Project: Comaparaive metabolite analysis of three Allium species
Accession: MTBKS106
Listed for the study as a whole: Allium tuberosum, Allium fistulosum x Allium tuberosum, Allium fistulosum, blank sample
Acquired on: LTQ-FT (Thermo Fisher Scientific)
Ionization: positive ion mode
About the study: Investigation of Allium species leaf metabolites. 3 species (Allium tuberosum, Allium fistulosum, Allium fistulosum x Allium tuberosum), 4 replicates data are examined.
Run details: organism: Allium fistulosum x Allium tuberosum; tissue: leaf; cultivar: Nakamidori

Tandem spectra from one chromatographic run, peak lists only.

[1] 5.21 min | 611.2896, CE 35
195.0652 13
366.1813 13
368.2669 8
369.2633 11
397.2820 43
398.2418 87
399.3068 24
436.2609 9
437.1992 15
448.2760 53
449.2547 100
450.3033 37
578.1954 27
579.3467 14

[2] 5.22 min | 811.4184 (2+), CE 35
666.0450 24
680.0977 84
681.0193 13
722.4177 11
723.1141 13
736.3848 100
737.1567 95
788.1298 33
793.1979 11
801.7592 11
1065.4913 11
1164.5438 29
1165.5491 16
1221.6029 12

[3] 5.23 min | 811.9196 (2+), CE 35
666.2121 12
680.2794 44
680.9293 13
722.8163 12
736.4375 20
737.0665 100
788.4030 18
789.0909 10
793.6841 8
802.3654 10
1066.4763 8
1164.5750 8
1165.5203 19
1166.5511 6

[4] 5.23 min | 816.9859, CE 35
242.0369 7
344.0054 9
346.0478 15
348.0090 6
437.9986 30
439.0271 13
439.9922 100
441.0178 22
441.9632 47
457.5108 6
533.9756 13
534.9740 4
535.9970 5
619.0341 6

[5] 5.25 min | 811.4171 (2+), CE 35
666.0801 20
679.8365 44
680.5173 46
722.6981 24
736.3453 100
737.0659 91
788.1583 34
789.1345 9
793.1782 9
801.6679 11
1065.5012 11
1164.5361 27
1165.6779 14
1221.5403 10

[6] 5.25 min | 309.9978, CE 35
176.9845 4
201.9920 10
203.9683 18
208.0014 4
209.0377 6
244.0592 27
245.2094 7
246.0546 56
247.0329 7
267.9366 46
281.9357 100

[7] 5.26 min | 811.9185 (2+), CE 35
666.2460 11
679.8992 10
680.5202 53
722.9914 16
728.1719 7
736.7632 100
737.4984 42
788.5791 28
793.6970 11
802.3282 10
1066.5471 6
1164.7627 10
1165.6051 15
1166.5198 6

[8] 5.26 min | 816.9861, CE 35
242.0686 6
244.1013 5
344.0078 10
345.9247 16
347.8963 7
437.9637 27
439.2530 21
440.0190 100
441.0049 24
441.9843 60
456.8318 5
534.0335 16
535.0805 6
536.0878 8

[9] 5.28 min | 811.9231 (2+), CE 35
666.1432 12
680.4373 61
722.7618 8
728.2996 6
736.8212 100
737.5276 44
788.4183 18
789.0757 9
793.6779 10
802.2488 8
1066.5278 7
1164.4949 8
1165.5607 20
1222.5925 8

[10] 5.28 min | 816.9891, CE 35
242.0378 8
244.1184 5
344.0803 5
346.0362 15
347.9915 7
437.9185 26
439.0579 18
439.9456 100
440.9915 23
442.0282 47
534.0057 11
534.9642 7
536.0098 7
619.1395 8

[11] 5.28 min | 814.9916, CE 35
241.9820 8
343.9996 14
345.9998 15
437.9363 78
439.0531 16
439.9340 100
440.9390 6
531.9575 11
533.2034 4
533.9429 12
619.1656 6

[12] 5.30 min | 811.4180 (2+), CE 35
666.5258 7
680.0841 50
680.9622 10
722.3601 7
723.0239 5
736.6088 100
737.6784 17
787.9941 9
788.6234 10
793.1799 7
801.7374 6
1065.5190 6
1164.4951 18
1165.4963 10

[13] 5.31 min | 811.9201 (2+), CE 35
666.2553 11
680.4119 64
681.4713 6
722.7549 11
736.8034 100
737.5381 43
788.3530 16
789.0409 11
793.5804 9
802.5258 8
1066.4991 6
1164.4880 8
1165.5527 19
1222.4598 9

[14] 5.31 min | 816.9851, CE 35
242.0127 10
244.2424 5
344.0452 9
345.9944 19
348.0646 9
437.9856 37
439.1111 20
439.9812 100
441.0362 29
442.0496 62
455.1229 5
533.9805 17
536.0032 9
619.0420 10

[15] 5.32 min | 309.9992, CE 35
176.9697 8
201.9697 9
203.9673 20
208.1216 4
209.0896 6
244.0326 26
245.2899 8
246.0295 58
247.0316 9
267.9463 46
281.9788 100

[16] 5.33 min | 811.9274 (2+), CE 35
666.4880 17
680.2903 53
681.0530 22
723.0119 19
728.1874 7
736.7775 100
737.5632 44
788.5486 24
794.1437 10
802.1768 14
1164.4954 7
1165.5454 20
1166.5164 7
1222.6580 7

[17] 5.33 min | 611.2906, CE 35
195.0475 12
196.1333 7
236.1676 7
366.3014 12
369.2411 10
397.2585 44
398.2291 89
399.2255 21
437.1727 13
448.2318 41
449.2647 100
450.2562 22
578.2878 33
579.3738 7

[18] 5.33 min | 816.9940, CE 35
242.0551 7
244.1469 4
343.9797 8
346.1594 13
347.9837 9
437.9203 32
439.0901 14
440.0148 100
440.9670 19
442.0184 53
457.4736 7
534.0489 12
535.9641 7
619.0933 8

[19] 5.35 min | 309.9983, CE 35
177.0498 6
201.9491 8
204.0563 18
208.0676 5
209.0235 5
244.0465 27
245.0367 6
246.0764 58
247.0516 9
267.9460 45
281.9264 100

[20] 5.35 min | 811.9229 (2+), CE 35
666.2657 11
679.9988 18
680.6203 39
722.8141 12
736.8317 100
737.6393 33
788.3951 15
789.0786 9
793.6680 8
802.2181 9
1066.5095 7
1164.5430 8
1165.5142 18
1222.6149 8

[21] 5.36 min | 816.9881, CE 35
242.0008 5
343.9293 9
345.9936 17
347.9693 8
437.9525 26
438.9362 10
439.9053 100
440.9293 21
441.9474 49
457.6840 6
533.9644 14
534.9503 4
535.9586 8
619.0712 6

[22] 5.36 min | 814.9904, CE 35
242.1444 10
342.0093 4
343.9657 18
346.0990 16
437.9910 81
439.0687 23
440.0475 100
441.0895 5
455.7899 5
531.9658 10
533.9152 14
617.1055 7
619.0980 8

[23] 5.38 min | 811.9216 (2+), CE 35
666.1484 11
680.3070 36
681.1292 14
722.7326 8
736.9736 100
737.9935 9
788.5755 17
793.6496 9
802.1917 8
1066.4863 6
1164.4966 5
1165.4965 15
1166.4822 7
1222.5848 6

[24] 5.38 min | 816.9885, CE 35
242.1505 8
343.9712 7
346.0118 16
348.0568 7
437.9663 35
439.0885 21
439.9685 100
440.9630 23
441.9657 51
457.2426 5
533.9482 13
535.1337 6
536.0339 6
619.0731 5

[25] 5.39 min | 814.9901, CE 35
242.1300 9
343.8981 17
345.9678 14
437.9408 83
439.0475 22
439.9240 100
440.9721 6
455.7930 6
457.3759 9
531.9833 12
534.0182 17
617.1226 4
619.1202 7
720.8716 6

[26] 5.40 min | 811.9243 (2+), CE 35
666.6829 10
680.3289 50
681.0826 16
722.9041 12
736.8338 100
737.5812 33
788.5928 22
793.6946 9
802.1747 9
1066.5216 9
1164.5616 8
1165.5504 18
1166.5493 6
1222.6416 8

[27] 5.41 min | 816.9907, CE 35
242.1482 8
243.9153 7
343.9884 8
345.9963 19
347.9948 6
437.9807 29
439.0529 16
440.0219 100
440.9994 23
441.9699 51
457.4396 7
533.9376 13
536.0148 5
619.0356 8

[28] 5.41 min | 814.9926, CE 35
242.0692 8
343.9470 14
345.9764 16
437.9592 79
439.0218 14
439.9991 100
441.0010 10
456.9614 6
531.9046 11
534.0624 11
617.1417 5
619.0357 4

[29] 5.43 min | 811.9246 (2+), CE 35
666.2294 10
680.3194 47
681.0841 14
722.8472 11
736.3125 13
737.0185 100
738.0325 9
788.3719 16
789.1475 8
793.6786 7
802.1915 7
1066.4790 7
1164.6398 8
1165.5883 15

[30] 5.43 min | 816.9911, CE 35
242.0954 9
244.0465 6
343.9005 7
345.9225 18
348.0267 8
437.9219 34
439.1920 20
439.9419 100
440.9865 25
441.9659 58
532.0085 5
533.9589 15
536.0531 7
619.0329 6

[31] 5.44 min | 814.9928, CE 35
242.0436 8
343.9649 13
345.9857 17
437.9650 76
439.0010 21
440.0021 100
441.0547 9
455.3063 4
531.9836 8
533.1635 5
534.0662 13
617.0849 5
618.2238 4

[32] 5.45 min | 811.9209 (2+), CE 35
666.2876 14
680.2471 53
681.0103 21
722.9850 13
736.8046 100
737.5283 46
788.5601 28
793.6644 9
802.3029 11
1066.4949 7
1164.4780 8
1165.5288 22
1166.5632 9
1222.6089 6

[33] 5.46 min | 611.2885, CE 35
195.0614 13
366.2942 11
368.2365 7
369.2355 8
397.3563 48
398.2559 86
399.1882 17
436.2723 7
437.2108 15
448.2540 41
449.2468 100
450.2420 23
578.1928 27
579.2916 8

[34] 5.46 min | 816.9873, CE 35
242.0384 7
244.1214 4
344.0390 8
346.0342 17
347.9504 5
437.9297 24
438.9775 15
439.9401 100
440.9176 19
441.9646 47
457.4865 5
532.0090 5
533.9448 14
535.9587 7

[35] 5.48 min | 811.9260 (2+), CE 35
666.1992 18
666.9230 10
680.1986 56
680.9924 38
722.9007 16
736.7266 100
737.4264 72
738.0895 13
788.6632 34
793.7040 13
802.0919 12
1165.5562 24
1166.5488 14
1222.5435 11

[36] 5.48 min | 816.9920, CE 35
242.1307 8
244.1127 4
343.9481 10
345.9742 14
348.0563 7
438.0162 27
438.9972 11
440.0054 100
440.9926 18
441.9592 46
533.9889 17
535.0460 4
536.1100 8
619.0715 5

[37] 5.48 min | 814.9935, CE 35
242.0969 10
344.0288 17
346.0676 17
437.9836 96
439.1901 25
439.9911 100
441.0625 8
454.9768 6
457.4898 8
531.9880 12
533.4532 5
534.0882 15
619.0908 8
720.7944 4

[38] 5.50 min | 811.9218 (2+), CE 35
666.2558 11
680.3342 47
681.0952 16
722.8777 12
736.8537 100
737.5833 32
788.3870 17
789.1171 9
793.6979 12
802.2064 9
1066.5330 7
1164.6472 9
1165.5785 15
1222.5575 8

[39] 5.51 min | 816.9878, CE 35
242.0779 8
244.0496 4
343.9545 9
346.0721 17
347.9376 8
438.0159 29
439.0052 14
439.9785 100
440.9736 23
441.9643 53
532.0222 4
534.0315 12
535.9516 8
619.0760 7

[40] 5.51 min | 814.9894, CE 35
242.0956 10
344.0031 12
346.0711 12
437.9809 81
439.0994 21
439.9546 100
440.9851 6
457.6757 5
532.0231 10
532.9671 4
533.9540 13
617.1156 6
619.1563 7

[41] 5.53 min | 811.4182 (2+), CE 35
665.7946 7
666.5446 7
680.1226 44
681.1130 7
722.3661 7
723.0958 8
736.6155 100
737.5056 12
787.8774 10
788.5662 11
793.1381 7
1065.5038 7
1164.6663 15
1165.5664 8

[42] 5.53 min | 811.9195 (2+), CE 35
666.2339 14
680.4289 60
722.8026 11
736.8035 100
737.4126 32
738.0570 11
788.3464 13
788.9892 9
793.6555 11
802.1221 9
1164.6606 8
1165.5962 17
1166.6202 8
1222.6034 7

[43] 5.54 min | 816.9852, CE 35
242.0381 7
244.0832 5
344.0354 8
345.8872 14
348.0293 8
438.0793 26
439.1015 15
439.9771 100
441.0137 22
442.0468 46
457.6635 6
533.9793 13
536.0392 9
619.1074 7

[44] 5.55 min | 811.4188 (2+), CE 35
665.7983 11
666.5325 14
680.0809 79
680.9972 16
722.4130 12
723.0892 15
736.2792 93
737.0967 100
788.1367 39
793.1106 9
1065.4290 12
1164.5096 28
1165.5393 19
1221.6096 9

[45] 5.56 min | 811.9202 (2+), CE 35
666.2942 13
680.2314 47
681.0613 21
722.8583 17
736.7941 100
737.5106 41
788.4216 17
789.1016 9
793.7919 9
802.2329 9
1066.5363 8
1164.4841 8
1165.4995 17
1222.5836 7

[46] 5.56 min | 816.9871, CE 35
242.0773 8
344.0340 9
345.9254 16
347.9072 7
437.9305 27
439.1337 24
439.9485 100
441.0372 22
442.0646 45
457.4767 8
533.5250 6
534.1672 12
536.0165 5
619.0864 4

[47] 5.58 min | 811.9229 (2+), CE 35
666.2580 12
680.4542 57
722.8727 14
736.8412 100
737.5746 28
788.3290 17
789.0567 9
793.6842 9
802.2560 8
1066.4912 8
1164.5524 7
1165.5621 18
1166.5905 6
1222.6104 6

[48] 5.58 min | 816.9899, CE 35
242.0342 6
244.0807 5
343.9929 9
346.1299 20
348.0904 5
437.9814 31
439.0981 14
439.9977 100
441.0657 25
442.0334 58
457.6945 7
534.0324 15
536.0411 6
618.9877 6

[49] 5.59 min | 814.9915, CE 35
242.1525 10
343.9331 17
345.9691 16
437.9653 83
439.0818 20
439.9966 100
441.1025 7
455.3605 5
456.7089 5
457.5252 4
531.9514 10
534.0433 13
619.1064 6

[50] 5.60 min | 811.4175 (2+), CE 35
666.0632 13
680.1094 47
681.0609 8
722.3732 6
723.0993 8
736.5986 100
737.6330 15
788.0666 21
793.6331 6
801.7927 5
1065.4844 6
1164.5834 17
1165.5823 9
1221.5125 6

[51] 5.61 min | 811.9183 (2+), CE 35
666.6956 14
680.2632 53
681.0196 27
723.1555 17
736.7823 100
737.5128 57
788.5412 25
789.4424 7
794.0680 8
802.3908 11
1066.4360 7
1164.5128 8
1165.5419 18
1166.5776 8

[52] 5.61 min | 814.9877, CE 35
242.1707 11
343.9739 14
346.0554 11
437.9641 75
439.0004 18
440.0053 100
440.9875 6
455.8781 5
457.5196 5
531.9898 9
533.9600 14
617.0990 5
619.0536 6

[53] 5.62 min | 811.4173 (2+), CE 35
666.1411 14
679.8250 30
680.5557 28
722.5922 13
736.5748 100
737.4886 20
787.9144 11
788.6268 14
793.4026 7
801.7682 6
1065.4612 7
1164.5381 15
1165.4972 11
1221.6188 7

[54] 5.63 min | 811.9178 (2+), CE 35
666.2089 12
667.1509 6
680.4578 67
681.5557 6
723.0976 17
736.7868 100
737.5156 44
788.5500 25
793.7410 10
1066.5563 8
1164.5237 8
1165.5413 21
1166.4895 7
1222.5763 9

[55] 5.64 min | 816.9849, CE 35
242.0562 8
343.9395 9
345.9623 14
348.0454 7
437.9103 28
439.1459 18
439.9605 100
440.9968 25
441.9822 48
457.5559 7
533.9796 14
535.9803 6
619.2029 5
621.0735 4

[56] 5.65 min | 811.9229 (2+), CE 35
666.6887 16
680.2852 50
680.9857 23
723.0064 22
736.7861 100
737.5314 55
788.3212 19
789.1362 15
793.7421 12
802.2419 11
1066.5168 9
1164.5547 9
1165.5497 20
1166.6384 7

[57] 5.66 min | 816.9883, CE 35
242.1099 5
343.9811 8
345.9412 19
348.0042 7
437.9684 34
439.1956 21
439.9423 100
440.9739 24
441.9579 54
457.6888 7
533.9970 15
536.0340 8
619.1326 6
621.0855 5

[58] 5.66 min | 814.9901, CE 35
242.0543 9
344.0330 14
345.9880 11
437.9959 72
438.9943 15
439.9993 100
441.0720 6
455.4329 6
457.4808 7
531.9556 9
533.2010 5
534.0479 14
617.1072 5
619.1074 5

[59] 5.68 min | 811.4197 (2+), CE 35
665.8278 8
666.5641 7
680.0658 48
681.0350 12
722.5714 12
736.5718 100
737.5075 20
787.8761 10
788.6371 12
793.0977 8
801.7032 7
1065.4773 7
1164.5366 16
1165.5140 9

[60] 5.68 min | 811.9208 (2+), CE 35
666.2619 11
680.2851 48
681.1375 13
722.8629 12
736.8539 100
737.5936 33
788.5453 24
794.1121 7
802.1757 9
1066.5006 8
1164.5586 8
1165.5674 19
1166.5759 6
1222.5702 8
